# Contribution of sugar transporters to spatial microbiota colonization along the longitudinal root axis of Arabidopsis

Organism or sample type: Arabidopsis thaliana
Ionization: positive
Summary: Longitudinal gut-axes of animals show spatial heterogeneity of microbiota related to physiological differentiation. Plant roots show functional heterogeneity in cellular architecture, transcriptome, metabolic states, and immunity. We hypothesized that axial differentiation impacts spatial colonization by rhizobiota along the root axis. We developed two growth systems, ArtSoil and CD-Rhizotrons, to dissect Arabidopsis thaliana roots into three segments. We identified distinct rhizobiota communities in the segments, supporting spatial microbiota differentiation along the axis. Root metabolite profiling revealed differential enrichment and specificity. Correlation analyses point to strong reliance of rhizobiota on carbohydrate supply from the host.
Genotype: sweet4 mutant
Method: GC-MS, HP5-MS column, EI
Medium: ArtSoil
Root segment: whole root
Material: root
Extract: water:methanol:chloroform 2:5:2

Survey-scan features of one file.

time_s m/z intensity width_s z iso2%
1435 144.1 1.3e4 2 - -
1435 162.1 1.2e4 2 - -
1435 108.1 1.2e4 2 - -
1435 122.1 1.2e4 2 - -
1435 259.2 1.2e4 2 1 -
1435 106.1 1.1e4 2 - -
1435 187.1 1.1e4 2 - -
1435 125.1 1.1e4 2 - -
1435 174.1 1.1e4 2 - -
1435 115.0 8.9e3 3 - -
1435 302.3 8.4e3 2 - -
1435 368.3 8.1e3 2 1 26
1435 118.0 8.1e3 2 - -
1435 228.2 8.1e3 2 - -
1435 274.2 8.0e3 2 - -
1435 227.2 8.0e3 2 - -
1435 287.3 7.4e3 2 - -
1435 110.1 7.3e3 2 - -
1435 241.2 7.1e3 2 - -
1435 204.1 6.0e3 3 - -
1435 234.2 5.9e3 2 - -
1435 196.1 5.6e3 2 - -
1435 195.1 5.5e3 3 - -
1435 101.0 4.9e3 3 - -
1435 142.0 4.8e3 2 - -
1435 186.1 4.4e3 2 - -
1435 183.1 4.4e3 3 - -
1435 89.0 4.0e3 3 - -
1435 202.1 4.0e3 2 - -
1435 301.2 3.9e3 2 - -
1435 80.0 3.8e3 3 - -
1435 243.1 3.6e3 2 - -
1435 248.2 3.6e3 2 - -
1435 188.1 3.6e3 2 - -
1435 104.0 3.5e3 3 - -
1435 289.2 3.4e3 2 - -
1435 211.1 3.3e3 3 - -
1435 239.1 3.3e3 3 - -
1435 246.2 3.2e3 2 - -
1435 84.1 3.1e3 3 - -
